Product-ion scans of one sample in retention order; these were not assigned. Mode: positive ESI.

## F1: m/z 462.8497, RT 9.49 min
158.9649: 999
226.9527: 990
90.9772: 894
368.8032: 639
219.2002: 622
217.1946: 614
393.0334: 561
388.1304: 535
411.8512: 526
397.7214: 482
326.8748: 447
447.3986: 438
226.0397: 403
256.9609: 394
107.9683: 386
457.3217: 386
284.2063: 377
416.7025: 377
403.0396: 368
170.9619: 350
420.8478: 350
421.1578: 350
421.3578: 333
254.8862: 324
252.8843: 315
423.8015: 307
229.1075: 280
414.8055: 280

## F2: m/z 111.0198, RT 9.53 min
111.0197: 999
97.0102: 839

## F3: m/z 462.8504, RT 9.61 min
226.9514: 999
158.9637: 921
90.9766: 674
159.9728: 409
184.2157: 409
161.0129: 373
268.0644: 355
346.7969: 349
381.7106: 349
80.9489: 337
208.8878: 337
282.8238: 337
128.9497: 313
253.8715: 313
384.7656: 265
82.9427: 259
399.1616: 259
296.9913: 247
106.9502: 241
423.1590: 223
296.8748: 217
260.8747: 193
356.6915: 187
350.7991: 180
278.9724: 162
460.3533: 144
211.1262: 102

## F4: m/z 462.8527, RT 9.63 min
226.9543: 999
155.0876: 484
417.2540: 423
90.9765: 386
158.8057: 386
244.8497: 386
284.8162: 380
325.0551: 380
178.1232: 362
342.7805: 349
200.9486: 343
296.9156: 331
253.1369: 319
181.9427: 313
184.8853: 300
252.8524: 300
344.8963: 294
252.8808: 288
441.3009: 282
420.0483: 276
371.2346: 270
432.7733: 270
127.1590: 264
109.1010: 251
265.1914: 245
303.7921: 239
135.0056: 221
158.9671: 221

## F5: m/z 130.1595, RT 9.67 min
130.1608: 999
111.0212: 413
120.0213: 186
117.8534: 163
121.0121: 146
116.9746: 144
99.0727: 109
99.0074: 85

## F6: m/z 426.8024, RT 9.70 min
120.9926: 999
251.1928: 999
330.8727: 815
397.8120: 799
310.8297: 784
90.9757: 768
133.0862: 722
175.9490: 722
410.2908: 722
354.2549: 676
289.9012: 661
156.1415: 615
206.1899: 615
101.0594: 569
268.8295: 569
408.3442: 538
409.2928: 522
425.2826: 492
190.9209: 323
190.9017: 200
376.7899: 92

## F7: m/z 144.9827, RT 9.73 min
121.9670: 999
144.9811: 667
104.0449: 179
131.9637: 148
103.9577: 125
133.9615: 108
122.9688: 105
103.9841: 57

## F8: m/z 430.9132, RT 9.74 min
158.9659: 999
226.9512: 897
90.9729: 307
226.9901: 301
270.9069: 284
363.0800: 278
395.7654: 278
320.8722: 261
227.9506: 250
362.9247: 244
366.1090: 221
429.3195: 221
388.7495: 210
253.8336: 204
429.2824: 170
196.8696: 165
227.1259: 68

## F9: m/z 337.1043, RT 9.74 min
337.1053: 999
203.8931: 608
291.8749: 599
321.3195: 581
335.0701: 581
312.7941: 545
267.0923: 509
101.0575: 463
233.0146: 463
214.1119: 454
190.9020: 445
106.0681: 436
319.2860: 336
264.1698: 281
226.9522: 254

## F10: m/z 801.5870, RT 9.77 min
801.5768: 999
281.2487: 719
282.2479: 461
265.1757: 444
797.5246: 438
200.9517: 409
422.9916: 409
102.0672: 397
219.2072: 397
514.7253: 368
724.4943: 368
117.0942: 362
173.1130: 362
636.8183: 362
744.2375: 356
117.0502: 350
378.2814: 350
298.8649: 345
120.9228: 339
158.9613: 339
356.7706: 339
593.3798: 339
311.0141: 333
649.4163: 333
568.6606: 327
76.0774: 321
97.0650: 316
137.0927: 316

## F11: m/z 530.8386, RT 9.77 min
226.9504: 999
289.2589: 433
302.9547: 372
158.9671: 366
375.1215: 344
487.2611: 344
90.9789: 339
460.2853: 333
391.8639: 322
392.9113: 305
528.4952: 305
190.8992: 289
227.9566: 289
461.6725: 289
403.2671: 283
313.1001: 278
257.9580: 266
515.3344: 261
314.0893: 250
111.0554: 233
153.0939: 233
267.0973: 222
362.2056: 216
346.7860: 211
523.8350: 211
366.2156: 200
392.9626: 200
366.1433: 194

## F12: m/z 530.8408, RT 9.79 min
158.9642: 999
226.9522: 636
257.9577: 482
142.9446: 475
364.8583: 405
328.9591: 384
262.8808: 377
275.9391: 377
190.9018: 370
223.0933: 370
298.2875: 363
346.8522: 363
117.8623: 356
316.8818: 328
268.9633: 321
386.3423: 307
132.9876: 300
274.8900: 293
255.2288: 286
315.8882: 265
284.8331: 245
365.1811: 245
90.9747: 238
327.8784: 230
393.0172: 224
418.8230: 203
177.0081: 182
324.7828: 168

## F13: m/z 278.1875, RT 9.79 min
90.9763: 999
141.0637: 558
141.8795: 478
201.0473: 478
105.0713: 470
107.9847: 449
164.1202: 449
106.0741: 398
200.1267: 398
181.0617: 391
217.0977: 391
278.1855: 376
213.0223: 304
210.8778: 275
233.1267: 203

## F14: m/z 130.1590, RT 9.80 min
130.1587: 999
111.0174: 128

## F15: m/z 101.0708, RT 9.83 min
101.0709: 999
90.5219: 410

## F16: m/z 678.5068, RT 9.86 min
255.2300: 999
115.1137: 661
678.5051: 647
226.9485: 509
306.8971: 466
227.2004: 452
256.2312: 390
133.0852: 371
268.8226: 314
676.3550: 309
670.0058: 300
190.9014: 295
362.9312: 290
91.0011: 285
298.8640: 281
117.0907: 271
159.1363: 271
481.3973: 266
352.9013: 257
545.3289: 257
195.1213: 247
220.2073: 247
280.7242: 247
387.3151: 247
418.8019: 238
569.7119: 238
341.1845: 233
343.7818: 233

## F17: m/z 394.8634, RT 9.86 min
226.9504: 999
90.9785: 418
158.9625: 334
379.3326: 259
200.9539: 251
324.2630: 247
157.1115: 243
346.7880: 243
184.8893: 231
226.9845: 227
308.2358: 223
158.9839: 211
242.8472: 211
323.2579: 207
184.0589: 191
377.3259: 175
393.2057: 155
332.8277: 139
326.7808: 127
208.9161: 119
202.8493: 111
231.2422: 60
229.1099: 44

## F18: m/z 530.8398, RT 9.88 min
158.9630: 999
226.9517: 811
184.8889: 452
462.9540: 382
202.8694: 372
403.1508: 288
446.8137: 278
326.8855: 269
92.9802: 264
227.9622: 254
298.8825: 240
362.9204: 240
200.8641: 231
457.0023: 226
238.9138: 221
352.8271: 217
258.1972: 212
235.1372: 203
412.8356: 193
216.9220: 174
243.9454: 170
233.1509: 165
107.9640: 160
394.8913: 151
200.9514: 146
244.8373: 141
400.7197: 132
294.9493: 118

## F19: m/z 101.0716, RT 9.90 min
101.0711: 999
100.1223: 567
101.0414: 331

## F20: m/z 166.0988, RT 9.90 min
124.0856: 999
166.0998: 843
125.0295: 531
150.0760: 520
126.0786: 416

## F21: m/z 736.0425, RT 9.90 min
736.0410: 999
281.2503: 888
256.2374: 716
698.4868: 716
297.2892: 701
698.9938: 671
282.2492: 642
401.2353: 612
227.1927: 574
306.8871: 515
117.0866: 507
121.1042: 507
255.2286: 485
577.8793: 477
296.8643: 470
362.9243: 462
99.0432: 447
629.4445: 447
656.5168: 432
732.5847: 432
132.0699: 418
556.8094: 418
400.8311: 403
510.9835: 403
719.7870: 403
434.8312: 395
663.7491: 395
123.1163: 388

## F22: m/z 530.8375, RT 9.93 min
90.9777: 999
158.9638: 705
362.9303: 698
267.1177: 595
184.9069: 426
284.8228: 419
162.9456: 411
226.9562: 367
465.1764: 345
346.7885: 338
121.1019: 330
190.9209: 323
264.9227: 309
326.8926: 309
117.0930: 301
488.3358: 294
404.2810: 287
486.8565: 279
523.3655: 279
329.2330: 257
493.5862: 257
158.0750: 235
390.8446: 228
296.8573: 191
459.2657: 176

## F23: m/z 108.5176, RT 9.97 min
98.0125: 999
92.9494: 340
97.0079: 270
88.0053: 266
89.9516: 250
88.9758: 217
86.9993: 205
90.9537: 184
99.8836: 90
100.0267: 53

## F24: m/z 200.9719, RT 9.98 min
200.9721: 999
177.9564: 357
184.9888: 351
179.9797: 273
132.9659: 261
116.9834: 222
122.9993: 210
102.9727: 186
131.9761: 183
183.9753: 177
155.9737: 171
128.9517: 168
114.9559: 165
158.9583: 165
137.9618: 162
143.9576: 159
153.9581: 159
178.9863: 159
161.9700: 147
159.9653: 144
160.9697: 141
179.9983: 141
170.9640: 138
187.9630: 132
156.9670: 129
159.9442: 126
121.1018: 114
141.9527: 111

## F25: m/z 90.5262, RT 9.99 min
88.0230: 999
79.0174: 386
87.0021: 101
80.0623: 75
78.9456: 51
89.0189: 45

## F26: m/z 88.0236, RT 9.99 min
88.0244: 999
79.0180: 203
79.0958: 138
86.0064: 135

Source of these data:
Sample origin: Homo sapiens
Acquired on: maXis
Material: skin swab, Armpit
Time: week 9
Treatment: personal products resumed
Clinical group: healthy
Method: C18 positive ESI, maXis Q-TOF
Data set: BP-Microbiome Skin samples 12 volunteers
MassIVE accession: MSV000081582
